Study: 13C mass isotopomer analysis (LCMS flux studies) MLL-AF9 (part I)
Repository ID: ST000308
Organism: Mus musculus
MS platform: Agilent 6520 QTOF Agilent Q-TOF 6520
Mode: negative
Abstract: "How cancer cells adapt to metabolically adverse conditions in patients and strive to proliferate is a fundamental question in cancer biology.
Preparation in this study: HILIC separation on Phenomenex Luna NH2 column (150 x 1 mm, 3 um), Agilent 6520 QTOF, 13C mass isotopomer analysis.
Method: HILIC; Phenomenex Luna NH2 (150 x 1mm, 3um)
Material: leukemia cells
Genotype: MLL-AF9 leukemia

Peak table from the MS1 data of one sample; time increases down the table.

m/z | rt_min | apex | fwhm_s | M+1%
415.177 | 26.96 | 2.0e3 | 40 | -
530.289 | 26.96 | 1.7e3 | 25 | -
681.344 | 26.96 | 1.3e3 | 18 | -
490.273 | 26.96 | 1.3e3 | 17 | -
505.275 | 26.98 | 1.6e3 | 6 | -
516.274 | 26.98 | 1.6e3 | 35 | -
620.298 | 26.98 | 1.5e3 | 53 | -
644.959 | 26.98 | 1.4e3 | 8 | -
183.011 | 26.98 | 1.2e3 | 14 | -
472.247 | 26.99 | 2.8e3 | 69 | 47
486.249 | 26.99 | 2.5e3 | 69 | -
458.221 | 26.99 | 2.2e3 | 46 | -
358.156 | 26.99 | 2.0e3 | 52 | -
328.169 | 26.99 | 1.6e3 | 8 | -
312.907 | 27.01 | 3.9e3 | 22 | -
260.919 | 27.01 | 2.2e3 | 27 | -
460.228 | 27.01 | 2.2e3 | 51 | -
274.052 | 27.01 | 2.0e3 | 23 | -
330.080 | 27.01 | 1.7e3 | 25 | -
634.258 | 27.01 | 1.3e3 | 36 | -
336.898 | 27.01 | 1.2e3 | 25 | -
330.918 | 27.03 | 4.9e3 | 27 | -
249.160 | 27.03 | 4.6e3 | 11 | -
388.131 | 27.03 | 2.4e3 | 17 | 42
331.918 | 27.03 | 1.3e3 | 27 | -
431.177 | 27.03 | 1.3e3 | 18 | -
281.248 | 27.04 | 5.6e3 | 10 | 23
293.178 | 27.04 | 3.2e3 | 6 | -
331.101 | 27.04 | 2.6e3 | 12 | -
502.257 | 27.04 | 2.3e3 | 23 | -
616.231 | 27.04 | 1.4e3 | 14 | -
473.246 | 27.04 | 1.3e3 | 17 | -
694.957 | 27.04 | 1.2e3 | 8 | -
501.264 | 27.06 | 3.5e3 | 62 | -
331.105 | 27.06 | 2.7e3 | 28 | -
545.288 | 27.06 | 2.0e3 | 30 | -
289.095 | 27.06 | 1.9e3 | 11 | -
449.037 | 27.06 | 1.7e3 | 10 | -
427.048 | 27.06 | 1.5e3 | 8 | -
329.920 | 27.06 | 1.4e3 | 28 | -
423.059 | 27.08 | 3.4e3 | 10 | -
425.061 | 27.08 | 3.1e3 | 9 | -
288.095 | 27.08 | 2.9e3 | 8 | -
269.248 | 27.08 | 2.9e3 | 9 | -
422.107 | 27.08 | 1.6e3 | 6 | -
500.267 | 27.08 | 1.4e3 | 36 | -
421.078 | 27.08 | 1.4e3 | 8 | -
424.095 | 27.08 | 1.3e3 | 8 | -
347.103 | 27.09 | 5.0e3 | 9 | -
463.035 | 27.09 | 3.1e3 | 11 | 31
499.278 | 27.09 | 2.3e3 | 30 | -
273.155 | 27.09 | 1.4e3 | 11 | -
753.381 | 27.09 | 1.4e3 | 33 | -
299.080 | 27.09 | 1.4e3 | 7 | -
504.268 | 27.09 | 1.3e3 | 25 | -
307.193 | 27.11 | 1.9e3 | 7 | -
497.285 | 27.11 | 1.7e3 | 12 | -
249.974 | 27.11 | 1.4e3 | 30 | -
397.012 | 27.11 | 1.3e3 | 10 | -
650.138 | 27.11 | 1.3e3 | 20 | -
446.225 | 27.13 | 1.7e3 | 11 | -
141.016 | 27.13 | 1.3e3 | 76 | -
389.124 | 27.13 | 1.3e3 | 12 | -
195.033 | 27.14 | 1.5e3 | 25 | -
317.097 | 27.14 | 1.3e3 | 33 | -
531.281 | 27.16 | 1.7e3 | 22 | -
456.237 | 27.18 | 1.7e3 | 32 | -
484.136 | 27.19 | 1.5e3 | 30 | -
514.288 | 27.19 | 1.2e3 | 8 | -
513.068 | 27.21 | 2.9e3 | 10 | -
587.106 | 27.21 | 2.5e3 | 31 | 50
458.227 | 27.21 | 1.7e3 | 11 | -
387.061 | 27.23 | 5.3e3 | 11 | -
515.066 | 27.23 | 1.6e3 | 12 | -
559.178 | 27.23 | 1.5e3 | 26 | 52
887.468 | 27.23 | 1.5e3 | 14 | -
526.129 | 27.23 | 1.3e3 | 11 | -
569.095 | 27.24 | 2.4e3 | 28 | 47
649.209 | 27.26 | 2.2e3 | 15 | 48
371.086 | 27.26 | 1.7e3 | 19 | -
650.200 | 27.26 | 1.3e3 | 9 | -
913.482 | 27.28 | 1.8e3 | 20 | -
967.011 | 27.28 | 1.6e3 | 17 | -
457.239 | 27.29 | 2.0e3 | 15 | -
471.099 | 27.29 | 1.4e3 | 5 | -
483.134 | 27.31 | 3.6e3 | 23 | -
941.514 | 27.31 | 2.3e3 | 66 | 61
931.996 | 27.31 | 1.5e3 | 15 | -
415.173 | 27.31 | 1.2e3 | 6 | -
966.517 | 27.33 | 3.0e3 | 23 | 63
537.040 | 27.33 | 1.8e3 | 14 | -
623.087 | 27.33 | 1.5e3 | 25 | 60
482.754 | 27.33 | 1.3e3 | 27 | 89
944.526 | 27.34 | 2.4e3 | 27 | 49
493.105 | 27.34 | 1.3e3 | 8 | -
931.491 | 27.36 | 1.8e3 | 16 | 45
470.755 | 27.36 | 1.3e3 | 25 | -
945.000 | 27.36 | 1.2e3 | 14 | -
525.131 | 27.38 | 4.1e3 | 12 | 41
546.107 | 27.38 | 3.5e3 | 29 | -
343.085 | 27.38 | 2.8e3 | 11 | 33
599.098 | 27.38 | 2.6e3 | 15 | -
482.251 | 27.38 | 2.4e3 | 36 | -
965.513 | 27.39 | 3.9e3 | 29 | -
598.113 | 27.39 | 2.4e3 | 14 | -
897.284 | 27.41 | 3.5e3 | 18 | 69
1140.074 | 27.41 | 3.0e3 | 12 | 109
958.249 | 27.41 | 2.3e3 | 19 | 60
834.515 | 27.41 | 1.4e3 | 20 | -
957.250 | 27.43 | 2.4e3 | 19 | -
959.512 | 27.43 | 1.3e3 | 8 | -
819.306 | 27.44 | 5.4e3 | 10 | 60
451.160 | 27.44 | 4.8e3 | 13 | 47
793.311 | 27.44 | 2.3e3 | 7 | 56
482.245 | 27.44 | 2.0e3 | 10 | -
749.527 | 27.44 | 1.4e3 | 14 | -
764.520 | 27.44 | 1.3e3 | 10 | -
818.309 | 27.44 | 1.3e3 | 10 | -
943.529 | 27.46 | 3.1e3 | 48 | -
425.058 | 27.46 | 2.0e3 | 11 | -
818.472 | 27.46 | 1.5e3 | 33 | -
471.258 | 27.48 | 3.4e3 | 44 | -
997.013 | 27.53 | 2.5e3 | 8 | -
889.484 | 27.53 | 1.8e3 | 42 | 54
1141.583 | 27.53 | 1.2e3 | 17 | -
763.522 | 27.54 | 1.7e3 | 44 | -
529.285 | 27.54 | 1.5e3 | 63 | -
471.762 | 27.54 | 1.3e3 | 48 | -
121.029 | 27.54 | 1.3e3 | 40 | -
607.056 | 27.56 | 3.7e3 | 18 | 53
663.459 | 27.56 | 1.6e3 | 44 | -
329.093 | 27.56 | 1.6e3 | 8 | -
917.510 | 27.56 | 1.4e3 | 44 | -
421.100 | 27.56 | 1.3e3 | 10 | -
256.235 | 27.56 | 1.3e3 | 56 | -
259.920 | 27.58 | 2.2e3 | 94 | -
600.108 | 27.58 | 2.1e3 | 21 | -
358.153 | 27.58 | 1.3e3 | 13 | -
419.083 | 27.59 | 4.3e3 | 40 | 34
330.918 | 27.59 | 3.1e3 | 72 | -
621.115 | 27.59 | 3.1e3 | 15 | 50
480.104 | 27.59 | 2.7e3 | 13 | -
623.100 | 27.59 | 2.7e3 | 13 | 59
423.092 | 27.59 | 2.3e3 | 52 | -
525.115 | 27.59 | 1.9e3 | 16 | -
306.074 | 27.59 | 1.8e3 | 54 | -
422.107 | 27.59 | 1.6e3 | 32 | -
332.915 | 27.59 | 1.5e3 | 125 | -
599.112 | 27.61 | 4.5e3 | 9 | -
617.120 | 27.61 | 4.2e3 | 16 | 49
388.130 | 27.61 | 1.9e3 | 16 | -
260.916 | 27.61 | 1.7e3 | 7 | -
236.177 | 27.61 | 1.3e3 | 20 | -
868.486 | 27.61 | 1.2e3 | 22 | -
257.924 | 27.63 | 2.6e3 | 65 | -
821.574 | 27.63 | 1.3e3 | 7 | -
713.063 | 27.64 | 3.6e3 | 12 | 56
601.116 | 27.64 | 1.8e3 | 15 | 42
544.116 | 27.64 | 1.5e3 | 8 | -
620.130 | 27.64 | 1.4e3 | 25 | -
195.032 | 27.64 | 1.2e3 | 72 | -
621.439 | 27.64 | 1.2e3 | 55 | -
689.485 | 27.64 | 1.2e3 | 45 | -
400.053 | 27.66 | 2.2e3 | 121 | -
749.520 | 27.66 | 2.2e3 | 5 | -
261.056 | 27.66 | 1.7e3 | 19 | -
405.032 | 27.66 | 1.3e3 | 15 | -
866.557 | 27.66 | 1.3e3 | 24 | -
730.110 | 27.66 | 1.2e3 | 9 | -
543.113 | 27.68 | 2.5e3 | 6 | -
849.547 | 27.68 | 1.7e3 | 17 | -
749.441 | 27.68 | 1.6e3 | 5 | -
482.170 | 27.68 | 1.2e3 | 9 | -
915.501 | 27.69 | 3.9e3 | 64 | 52
330.080 | 27.69 | 1.6e3 | 88 | -
597.101 | 27.69 | 1.6e3 | 9 | -
347.086 | 27.69 | 1.6e3 | 15 | -
672.138 | 27.69 | 1.3e3 | 16 | -
580.095 | 27.71 | 4.1e3 | 15 | -
725.447 | 27.71 | 4.1e3 | 18 | 51
345.085 | 27.71 | 3.5e3 | 31 | -
289.059 | 27.71 | 2.6e3 | 43 | -
473.093 | 27.71 | 1.6e3 | 7 | -
136.891 | 27.71 | 1.5e3 | 170 | -
731.098 | 27.71 | 1.4e3 | 17 | -
849.557 | 27.71 | 1.2e3 | 18 | -
613.159 | 27.73 | 4.2e3 | 13 | 59
457.245 | 27.73 | 3.4e3 | 57 | 50
463.148 | 27.73 | 1.6e3 | 11 | -
415.178 | 27.73 | 1.3e3 | 29 | -
271.156 | 27.74 | 3.5e3 | 96 | -
671.140 | 27.74 | 3.1e3 | 8 | -
458.232 | 27.74 | 1.9e3 | 12 | -
720.174 | 27.74 | 1.8e3 | 11 | -
260.918 | 27.74 | 1.7e3 | 23 | -
365.258 | 27.74 | 1.5e3 | 11 | -
711.469 | 27.74 | 1.3e3 | 8 | -
389.121 | 27.74 | 1.3e3 | 22 | -
695.461 | 27.76 | 2.5e3 | 66 | -
331.103 | 27.76 | 1.7e3 | 59 | -
